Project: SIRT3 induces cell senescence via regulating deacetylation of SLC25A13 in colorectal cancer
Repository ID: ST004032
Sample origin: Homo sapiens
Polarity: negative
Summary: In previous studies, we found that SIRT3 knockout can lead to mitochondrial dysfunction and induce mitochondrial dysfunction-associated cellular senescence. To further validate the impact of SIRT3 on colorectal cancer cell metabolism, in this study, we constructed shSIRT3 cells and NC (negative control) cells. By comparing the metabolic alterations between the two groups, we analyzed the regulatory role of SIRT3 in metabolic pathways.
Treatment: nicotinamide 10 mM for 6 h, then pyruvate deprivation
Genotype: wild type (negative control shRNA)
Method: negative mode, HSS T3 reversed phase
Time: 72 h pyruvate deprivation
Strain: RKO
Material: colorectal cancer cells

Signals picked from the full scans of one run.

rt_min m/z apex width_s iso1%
9.02 214.879 4.4e5 41 -
9.02 352.907 4.1e5 4 -
9.02 189.856 3.7e5 42 -
9.02 354.904 3.6e5 4 -
9.02 277.043 2.9e5 4 -
9.02 255.061 2.0e5 4 -
9.04 447.136 1.0e6 4 19
9.04 306.075 7.7e5 5 -
9.04 321.093 5.4e5 4 -
9.04 457.229 3.2e5 4 -
9.04 241.898 1.7e5 40 -
9.06 470.158 1.8e6 4 25
9.06 131.069 1.3e6 5 -
9.06 202.107 1.1e6 7 9
9.06 513.153 5.2e5 8 25
9.06 91.028 3.7e5 54 -
9.06 160.050 2.4e5 104 -
9.06 178.976 2.3e5 49 -
9.07 226.107 3.2e5 5 -
9.07 432.179 1.9e5 8 -
9.09 253.071 6.0e5 5 -
9.09 217.107 2.8e5 5 -
9.09 547.206 2.1e5 4 -
9.11 374.174 1.4e6 5 17
9.11 315.173 1.3e6 5 17
9.11 437.169 5.9e5 5 -
9.11 184.096 5.0e5 5 -
9.11 421.135 3.9e5 5 -
9.11 375.130 3.3e5 5 -
9.11 111.007 1.9e5 31 -
9.11 257.048 1.7e5 24 -
9.12 179.033 8.1e5 8 -
9.12 460.174 4.7e5 7 22
9.12 138.029 3.4e5 20 -
9.12 189.076 2.9e5 11 -
9.12 146.034 2.4e5 68 -
9.12 193.072 2.0e5 52 -
9.12 173.055 1.9e5 114 -
9.12 390.168 1.7e5 12 -
9.14 183.065 4.1e5 6 -
9.14 545.263 3.8e5 5 -
9.14 135.043 3.6e5 8 -
9.16 225.060 9.1e5 190 8
9.16 261.133 6.7e5 6 -
9.16 271.066 3.1e5 5 -
9.16 418.146 2.8e5 5 -
9.16 110.042 2.4e5 96 -
9.17 190.927 1.2e6 108 -
9.17 438.132 9.2e5 4 20
9.17 546.247 1.7e5 4 -
9.19 480.143 4.3e5 3 -
9.19 146.937 3.0e5 114 -
9.19 742.375 2.5e5 5 -
9.19 207.917 1.7e5 76 -
9.21 200.128 1.9e5 4 -
9.24 185.080 1.6e6 6 12
9.24 370.106 4.7e5 5 -
9.24 141.090 3.2e5 6 -
9.26 129.054 1.6e6 10 7
9.26 458.104 8.6e5 12 20
9.26 236.091 8.4e5 5 -
9.26 452.148 8.4e5 5 -
9.26 297.133 4.9e5 9 -
9.26 350.117 3.9e5 4 -
9.26 263.149 3.6e5 9 -
9.26 244.064 3.5e5 4 -
9.26 218.081 3.4e5 4 -
9.26 112.050 3.2e5 176 -
9.26 375.098 2.7e5 5 -
9.26 603.268 1.7e5 7 -
9.27 134.034 8.6e5 155 -
9.27 84.027 2.9e5 121 -
9.27 468.143 1.9e5 8 -
9.27 175.096 1.7e5 4 -
9.29 136.050 1.2e6 87 7
9.29 82.028 8.2e5 184 -
9.29 175.061 4.2e5 106 -
9.29 245.138 4.1e5 6 -
9.29 91.028 3.9e5 20 -
9.29 150.065 3.4e5 122 -
9.29 138.029 3.0e5 53 -
9.29 628.300 2.6e5 5 -
9.29 133.050 2.4e5 26 -
9.29 162.066 2.4e5 110 -
9.29 227.091 2.1e5 5 -
9.31 212.091 3.8e5 5 -
9.31 245.092 2.6e5 4 -
9.32 359.133 4.1e5 5 -
9.32 302.142 2.6e5 5 -
9.32 149.059 2.6e5 4 -
9.32 671.305 1.7e5 4 -
9.34 127.075 2.2e6 5 7
9.34 343.204 1.2e6 5 20
9.34 179.033 8.6e5 6 -
9.34 446.195 5.3e5 7 -
9.34 165.054 4.6e5 6 -
9.34 333.090 2.1e5 7 -
9.36 425.137 9.6e5 5 -
9.36 135.043 4.8e5 7 -
9.36 241.107 1.9e5 7 -
